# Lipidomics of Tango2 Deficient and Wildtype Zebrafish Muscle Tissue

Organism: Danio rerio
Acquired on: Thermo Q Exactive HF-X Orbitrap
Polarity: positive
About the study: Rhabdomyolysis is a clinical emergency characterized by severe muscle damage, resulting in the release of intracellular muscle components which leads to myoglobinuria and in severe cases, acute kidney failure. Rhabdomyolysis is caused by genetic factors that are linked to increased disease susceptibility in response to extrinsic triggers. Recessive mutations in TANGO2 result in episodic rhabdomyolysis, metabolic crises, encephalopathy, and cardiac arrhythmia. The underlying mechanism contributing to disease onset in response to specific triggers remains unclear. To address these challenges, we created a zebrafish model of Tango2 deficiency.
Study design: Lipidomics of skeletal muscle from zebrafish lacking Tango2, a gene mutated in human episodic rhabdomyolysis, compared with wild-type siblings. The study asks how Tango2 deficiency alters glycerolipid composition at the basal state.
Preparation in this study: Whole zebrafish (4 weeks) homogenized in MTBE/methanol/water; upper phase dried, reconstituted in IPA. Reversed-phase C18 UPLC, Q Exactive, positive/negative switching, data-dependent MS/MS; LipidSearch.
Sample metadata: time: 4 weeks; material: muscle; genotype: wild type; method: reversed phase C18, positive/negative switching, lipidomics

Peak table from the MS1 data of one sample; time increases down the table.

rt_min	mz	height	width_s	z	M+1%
13.57	481.4251	2.4e6	15	-	-
13.57	676.6606	2.2e6	5	-	-
13.59	997.7263	3.5e7	5	1	63
13.59	928.7377	2.5e7	15	1	71
13.59	975.7412	2.3e7	7	1	57
13.59	1042.7862	2.1e7	7	1	73
13.59	1013.7006	1.6e7	7	1	61
13.59	874.7296	1.1e7	7	-	-
13.59	695.5036	1.1e7	8	1	58
13.59	843.7152	8.8e6	16	-	-
13.59	1048.7980	5.5e6	7	-	-
13.59	773.8099	4.5e6	5	1	57
13.59	939.8035	4.1e6	16	-	-
13.59	661.6136	3.9e6	9	-	-
13.59	913.7827	3.9e6	13	-	-
13.59	933.6942	2.4e6	18	-	-
13.61	859.6788	3.4e7	12	1	62
13.61	837.6971	3.3e7	11	1	66
13.61	875.6552	1.1e7	11	1	55
13.61	910.7504	5.9e6	13	1	59
13.61	1548.3882	5.3e6	11	1	92
13.61	710.7016	5.0e6	11	-	-
13.61	844.7084	4.3e6	8	-	-
13.61	481.1469	3.9e6	145	-	-
13.61	635.5977	3.6e6	11	-	-
13.61	1651.4483	2.8e6	113	-	-
13.61	666.6759	2.2e6	9	-	-
13.61	534.4604	2.1e6	11	-	-
13.61	692.6923	1.9e6	8	-	-
13.61	1872.5059	1.8e6	139	-	-
13.63	1018.7857	2.7e7	8	1	66
13.63	896.7506	1.3e7	12	-	-
13.63	712.6441	7.6e6	8	1	56
13.63	909.6958	7.5e6	15	1	77
13.63	439.3781	3.4e6	9	-	-
13.63	811.6822	3.3e6	25	1	80
13.63	738.6611	3.1e6	11	1	58
13.63	1800.4847	1.5e6	24	-	-
13.66	814.6925	2.8e7	24	1	60
13.66	949.7693	2.1e7	13	1	35
13.66	932.7426	1.3e7	5	-	-
13.66	833.6615	5.4e6	17	1	65
13.66	788.8944	4.8e6	5	1	67
13.66	467.4093	4.1e6	9	-	-
13.66	917.7980	3.7e6	19	-	-
13.66	925.6683	2.7e6	12	-	-
13.66	883.8851	2.3e6	7	-	-
13.66	1870.5066	2.1e6	147	-	-
13.66	674.5225	2.0e6	5	-	-
13.66	315.1681	1.8e6	155	-	-
13.68	643.4719	8.2e6	7	-	-
13.68	764.6769	8.1e6	11	1	53
13.68	908.7698	7.5e6	7	-	-
13.68	870.7314	5.8e6	19	-	-
13.68	541.4252	3.8e6	15	-	-
13.68	618.5181	2.4e6	16	-	-
13.68	1000.7919	2.0e6	11	-	-
13.70	863.7126	3.3e7	12	-	-
13.70	885.6944	2.9e7	13	1	66
13.70	901.6692	1.4e7	11	1	52
13.70	686.6819	5.9e6	7	1	57
13.70	791.7602	5.6e6	5	-	-
13.70	936.7657	5.5e6	12	-	-
13.70	1251.1403	4.5e6	7	-	-
13.70	810.7547	4.4e6	9	-	-
13.70	493.4252	2.9e6	11	-	-
13.72	519.4412	9.7e6	9	1	42
13.72	581.4565	8.2e6	7	1	35
13.72	1030.8222	6.0e6	7	1	71
13.72	1056.8357	5.4e6	7	1	76
13.75	609.4876	9.9e6	15	1	40
13.75	675.5352	6.2e6	12	-	-
13.75	959.7101	4.2e6	12	-	-
13.75	672.5062	2.5e6	12	-	-
13.75	1001.7513	2.3e6	13	-	-
13.75	1016.7196	2.1e6	5	-	-
13.77	939.6842	3.4e7	8	1	60
13.77	521.4565	2.1e7	8	1	41
13.77	660.6653	1.6e7	7	1	49
13.77	821.6627	1.6e7	8	1	60
13.77	1069.3499	1.6e7	7	1	93
13.77	1068.3500	1.4e7	7	-	-
13.77	980.7702	1.4e7	11	1	70
13.77	517.4252	1.3e7	8	1	35
13.77	799.6808	1.1e7	9	1	51
13.77	795.6466	5.9e6	8	1	58
13.77	837.6381	5.3e6	8	1	55
13.77	953.8180	5.2e6	12	1	79
13.77	937.7697	3.7e6	11	1	49
13.77	264.2686	3.0e6	7	-	-
13.77	1207.3324	2.2e6	23	-	-
13.77	1002.8466	1.8e6	5	-	-
13.77	565.5184	1.5e6	36	-	-
13.77	1495.9642	1.5e6	17	-	-
13.79	974.7820	1.6e7	9	1	63
13.79	495.4407	1.4e7	8	1	31
13.79	1070.8167	1.0e7	8	1	84
13.79	914.7617	9.5e6	9	1	58
13.79	991.7075	4.6e6	9	-	-
13.79	927.8008	4.2e6	12	1	66
